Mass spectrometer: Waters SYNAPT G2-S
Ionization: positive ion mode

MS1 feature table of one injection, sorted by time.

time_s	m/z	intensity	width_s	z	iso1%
18	117.961	2.9e2	23	-	-
18	267.137	2.4e2	23	-	-
31	215.892	2.0e2	20	-	-
42	130.087	1.2e3	25	-	-
46	142.984	3.6e2	28	-	-
54	254.824	8.1e2	16	-	-
54	256.820	7.8e2	25	-	-
54	199.180	5.4e2	41	-	-
54	198.863	5.3e2	20	-	-
59	130.967	1.2e3	12	-	-
59	190.934	1.1e3	12	-	-
59	279.093	1.0e3	64	-	-
59	112.956	1.0e3	12	-	-
59	110.976	7.9e2	28	-	-
59	157.967	7.3e2	33	-	-
59	117.936	6.7e2	12	-	-
59	189.007	5.9e2	15	-	-
59	219.020	4.1e2	23	-	-
59	143.002	3.4e2	33	-	-
62	110.060	1.4e3	20	-	-
62	215.972	1.4e3	16	-	-
62	117.058	1.2e3	20	-	-
62	114.091	1.2e3	32	-	-
62	233.982	1.1e3	20	-	-
62	154.967	1.0e3	16	-	-
62	115.055	9.8e2	16	-	-
62	113.940	8.7e2	16	-	-
62	158.997	7.7e2	16	-	-
62	133.086	7.4e2	20	-	-
62	144.982	3.6e2	28	-	-
62	180.100	3.4e2	23	-	-
62	139.958	3.0e2	20	-	-
62	177.992	2.7e2	40	-	-
62	100.992	2.5e2	28	-	-
66	195.036	1.1e3	20	-	-
66	114.965	7.6e2	20	-	-
66	265.023	7.4e2	23	-	-
66	197.961	6.8e2	20	-	-
66	220.112	5.3e2	104	-	-
66	127.980	5.1e2	31	-	-
